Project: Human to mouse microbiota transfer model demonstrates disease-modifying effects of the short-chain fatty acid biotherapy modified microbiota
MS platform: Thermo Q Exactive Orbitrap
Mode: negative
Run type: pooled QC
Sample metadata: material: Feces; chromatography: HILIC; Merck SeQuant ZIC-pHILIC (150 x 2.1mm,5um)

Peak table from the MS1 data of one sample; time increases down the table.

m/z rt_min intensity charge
100.9991 27.18 4.9e4 -
132.0200 27.18 4.7e4 -
182.0931 27.18 4.6e4 -
99.0561 27.18 4.4e4 -
134.0357 27.20 3.7e5 -
92.0252 27.20 3.7e5 -
121.0405 27.20 3.6e5 -
148.0514 27.20 3.6e5 -
91.0300 27.20 3.2e5 -
110.0357 27.20 3.1e5 -
152.0463 27.20 2.7e5 -
124.0514 27.20 2.7e5 -
113.0718 27.20 2.6e5 -
111.0561 27.20 2.3e5 -
163.0621 27.20 2.2e5 -
123.0561 27.20 2.1e5 -
161.0456 27.20 2.1e5 -
115.0510 27.20 2.0e5 -
94.9749 27.20 2.0e5 -
131.0353 27.20 1.8e5 -
175.0623 27.20 1.7e5 -
166.0609 27.20 1.6e5 -
328.9243 27.20 1.5e5 -
250.9474 27.20 1.4e5 -
151.0509 27.20 1.4e5 -
125.0718 27.20 1.4e5 -
101.0354 27.20 1.3e5 -
154.0619 27.20 1.3e5 -
118.0408 27.20 1.3e5 -
135.0310 27.20 1.3e5 -
98.0357 27.20 1.2e5 -
137.0466 27.20 1.2e5 -
127.0874 27.20 1.2e5 -
133.0515 27.20 1.1e5 -
121.0517 27.20 1.1e5 -
187.0619 27.20 1.1e5 -
277.9312 27.20 9.5e4 -
147.0308 27.20 9.5e4 -
191.0571 27.20 9.4e4 -
135.0561 27.20 8.9e4 -
160.0514 27.20 8.9e4 -
94.0045 27.20 8.6e4 -
173.0464 27.20 7.3e4 -
123.0312 27.20 6.9e4 -
149.0354 27.20 6.8e4 -
199.1338 27.20 6.5e4 -
108.0452 27.20 6.0e4 -
176.0462 27.20 5.9e4 -
159.1024 27.20 5.7e4 -
170.0819 27.20 5.4e4 -
192.0777 27.20 5.3e4 -
166.0261 27.20 5.1e4 -
99.0085 27.20 5.1e4 -
201.0776 27.20 4.7e4 -
108.0564 27.20 4.5e4 -
120.0565 27.21 1.8e5 -
140.0715 27.21 9.6e4 -
358.8800 27.21 8.7e4 -
259.9198 27.21 8.0e4 -
174.9468 27.21 7.3e4 -
149.0604 27.21 5.3e4 -
131.0711 27.21 4.8e4 -
198.9540 27.23 3.3e5 -
150.0670 27.23 2.5e5 -
130.0408 27.23 1.4e5 -
298.9132 27.23 1.3e5 -
128.0714 27.23 1.0e5 -
193.0725 27.23 8.9e4 -
309.1218 27.23 8.7e4 -
320.8954 27.23 7.9e4 -
315.2531 27.23 6.4e4 -
305.0868 27.23 6.3e4 -
149.0717 27.23 5.2e4 -
221.8742 27.23 4.7e4 -
180.8126 27.23 4.5e4 -
132.0564 27.25 2.3e5 -
230.1545 27.25 1.9e5 1
162.0670 27.25 1.3e5 -
117.0554 27.25 1.0e5 -
177.0780 27.25 9.9e4 -
171.0668 27.25 8.7e4 -
160.0617 27.25 8.5e4 -
116.0252 27.25 8.4e4 -
127.0398 27.25 8.1e4 -
246.0570 27.25 6.6e4 -
164.0827 27.25 6.3e4 -
241.1805 27.25 5.1e4 -
136.8626 27.25 5.0e4 -
176.0573 27.25 4.8e4 -
172.9698 27.26 2.1e5 -
213.7835 27.26 1.0e5 -
154.9596 27.26 9.8e4 -
172.1056 27.26 6.0e4 -
243.1961 27.26 5.2e4 -
137.0241 27.28 2.6e5 -
269.2118 27.28 1.9e5 -
103.0146 27.28 1.7e5 -
197.9576 27.28 1.0e5 -
155.1074 27.28 9.7e4 -
135.0449 27.28 9.0e4 -
